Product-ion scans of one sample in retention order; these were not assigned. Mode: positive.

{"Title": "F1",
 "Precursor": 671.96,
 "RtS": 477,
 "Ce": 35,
 "mzs": [654.65, 653.66, 592.51, 661.95, 590.29, 425.12, 455.22, 628.72],
 "intensities": [100, 59, 52, 49, 40, 30, 23, 21]}

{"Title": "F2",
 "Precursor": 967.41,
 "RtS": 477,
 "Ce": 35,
 "mzs": [949.95],
 "intensities": [100]}

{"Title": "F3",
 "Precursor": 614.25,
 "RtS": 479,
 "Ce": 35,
 "mzs": [592.00, 567.54, 572.78, 309.11, 583.62, 596.21, 614.10, 515.91, 307.67, 596.89, 306.52, 269.03, 388.96, 464.84],
 "intensities": [100, 66, 59, 57, 53, 52, 40, 39, 35, 34, 31, 30, 23, 21]}

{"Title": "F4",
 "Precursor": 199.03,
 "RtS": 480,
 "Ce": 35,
 "mzs": [96.87, 82.96, 180.98, 111.00, 68.93, 80.84, 158.00, 106.94, 94.98, 92.96, 121.00, 114.03, 163.13, 99.98],
 "intensities": [100, 84, 75, 58, 55, 49, 45, 45, 41, 37, 35, 32, 30, 26]}

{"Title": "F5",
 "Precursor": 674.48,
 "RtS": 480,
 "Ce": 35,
 "mzs": [655.92, 619.83, 615.47, 656.57, 674.38, 628.30, 639.35, 647.56],
 "intensities": [100, 63, 56, 51, 51, 48, 44, 32]}

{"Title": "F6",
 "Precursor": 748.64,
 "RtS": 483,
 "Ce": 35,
 "mzs": [521.11, 702.01, 722.80, 688.04, 705.20, 687.12],
 "intensities": [100, 88, 67, 49, 41, 28]}

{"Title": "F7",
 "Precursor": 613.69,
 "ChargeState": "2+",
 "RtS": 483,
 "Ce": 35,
 "mzs": [596.02, 605.96, 654.71, 307.46, 522.55, 330.13, 464.70, 566.88, 517.35, 571.66, 279.03, 734.89, 333.34, 322.78],
 "intensities": [100, 92, 88, 80, 73, 63, 62, 60, 59, 45, 35, 32, 31, 26]}

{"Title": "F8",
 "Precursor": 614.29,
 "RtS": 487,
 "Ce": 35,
 "mzs": [582.89, 599.64, 395.05, 177.09, 457.83, 605.28, 553.16, 321.32, 455.79, 174.97, 595.42, 614.46],
 "intensities": [100, 96, 91, 64, 59, 57, 56, 46, 27, 22, 21, 15]}

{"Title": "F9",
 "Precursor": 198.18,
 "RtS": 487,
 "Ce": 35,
 "mzs": [96.89, 82.83, 121.05, 106.89, 94.98, 80.98, 92.96, 68.89, 180.06, 110.97, 85.99, 99.95, 114.07, 135.06],
 "intensities": [100, 98, 76, 59, 57, 55, 45, 43, 41, 37, 32, 32, 28, 24]}

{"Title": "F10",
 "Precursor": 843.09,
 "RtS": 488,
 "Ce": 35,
 "mzs": [780.40, 819.43, 824.02, 826.53, 796.87, 706.62, 715.81, 798.17, 824.89, 833.81],
 "intensities": [100, 83, 60, 56, 51, 33, 27, 22, 22, 19]}

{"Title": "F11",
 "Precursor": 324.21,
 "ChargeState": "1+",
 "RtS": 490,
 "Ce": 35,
 "mzs": [268.13],
 "intensities": [100]}

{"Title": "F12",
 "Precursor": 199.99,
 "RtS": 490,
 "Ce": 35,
 "mzs": [158.85],
 "intensities": [100]}

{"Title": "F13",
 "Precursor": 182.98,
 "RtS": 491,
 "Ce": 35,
 "mzs": [141.82],
 "intensities": [100]}

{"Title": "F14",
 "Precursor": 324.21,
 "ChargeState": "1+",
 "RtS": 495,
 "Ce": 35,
 "mzs": [268.15],
 "intensities": [100]}

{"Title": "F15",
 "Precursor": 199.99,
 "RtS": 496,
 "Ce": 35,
 "mzs": [158.84, 181.94],
 "intensities": [100, 5]}

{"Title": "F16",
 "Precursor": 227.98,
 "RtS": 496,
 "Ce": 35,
 "mzs": [186.84, 210.10],
 "intensities": [100, 6]}

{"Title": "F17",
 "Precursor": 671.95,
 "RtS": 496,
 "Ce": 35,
 "mzs": [653.33, 644.46, 650.25, 610.66, 643.76, 625.89, 588.69, 655.04, 567.22, 592.69],
 "intensities": [100, 72, 45, 44, 43, 36, 33, 22, 17, 15]}

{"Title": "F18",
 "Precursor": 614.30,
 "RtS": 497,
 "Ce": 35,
 "mzs": [595.87, 176.91, 265.16, 309.09, 306.19, 326.26, 569.76, 600.92, 572.99, 496.12, 233.29, 333.51],
 "intensities": [100, 54, 48, 43, 34, 30, 28, 24, 23, 22, 21, 20]}

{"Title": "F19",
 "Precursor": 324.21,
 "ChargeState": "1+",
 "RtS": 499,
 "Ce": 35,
 "mzs": [268.16],
 "intensities": [100]}

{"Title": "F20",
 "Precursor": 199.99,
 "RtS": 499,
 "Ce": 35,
 "mzs": [158.82, 182.06],
 "intensities": [100, 5]}

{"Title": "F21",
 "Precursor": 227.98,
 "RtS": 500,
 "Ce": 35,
 "mzs": [186.86, 210.11],
 "intensities": [100, 5]}

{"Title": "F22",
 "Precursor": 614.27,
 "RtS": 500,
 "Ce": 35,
 "mzs": [614.60, 584.25, 572.55, 597.06, 595.57, 341.52, 307.55, 553.49, 551.43, 544.71],
 "intensities": [100, 85, 43, 43, 39, 22, 15, 12, 11, 5]}

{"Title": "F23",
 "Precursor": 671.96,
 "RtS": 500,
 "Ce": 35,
 "mzs": [641.74, 315.12, 665.20, 630.61, 282.08, 455.33],
 "intensities": [100, 58, 32, 30, 26, 26]}

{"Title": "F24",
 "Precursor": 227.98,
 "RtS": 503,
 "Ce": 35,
 "mzs": [186.89, 210.08],
 "intensities": [100, 5]}

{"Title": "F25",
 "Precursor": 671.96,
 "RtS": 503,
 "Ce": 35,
 "mzs": [644.38, 653.63, 661.76, 399.36, 625.56, 628.56, 365.16, 654.58, 274.95, 284.64, 351.96, 544.05, 670.14, 633.88],
 "intensities": [100, 75, 52, 36, 29, 22, 21, 21, 18, 11, 9, 8, 8, 7]}

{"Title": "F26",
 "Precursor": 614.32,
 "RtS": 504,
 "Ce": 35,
 "mzs": [614.72, 524.18, 597.68, 331.69, 571.15, 563.54, 352.90, 567.96, 560.95, 591.02, 279.21, 333.62, 381.08, 590.31],
 "intensities": [100, 96, 89, 78, 72, 62, 58, 41, 38, 35, 35, 33, 32, 31]}

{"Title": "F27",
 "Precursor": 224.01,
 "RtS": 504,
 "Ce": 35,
 "mzs": [182.87, 208.07, 207.15, 206.10, 195.99, 178.05, 200.88],
 "intensities": [100, 30, 26, 17, 10, 9, 7]}

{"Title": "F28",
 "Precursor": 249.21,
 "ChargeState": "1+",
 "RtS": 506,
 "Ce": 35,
 "mzs": [172.92, 114.89, 231.04, 116.97, 174.93, 100.92, 203.07, 193.00, 220.93, 206.92],
 "intensities": [100, 32, 14, 14, 9, 7, 6, 6, 4, 4]}

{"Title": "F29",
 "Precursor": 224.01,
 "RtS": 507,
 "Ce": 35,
 "mzs": [182.88, 208.05, 206.00, 207.07, 196.02, 200.81, 178.01, 210.24],
 "intensities": [100, 34, 27, 23, 8, 8, 6, 5]}

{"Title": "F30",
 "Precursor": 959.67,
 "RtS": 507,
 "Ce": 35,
 "mzs": [906.61, 934.50, 910.99, 912.55, 879.40],
 "intensities": [100, 85, 84, 60, 43]}

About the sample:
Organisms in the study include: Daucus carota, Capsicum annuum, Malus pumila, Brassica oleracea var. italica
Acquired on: LTQ-FT (Thermo Fisher Scientific)
Sample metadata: tissue: peeled fruit; isolate: KDRI2022_SE62_KP010; organism: Citrus unshiu
Project: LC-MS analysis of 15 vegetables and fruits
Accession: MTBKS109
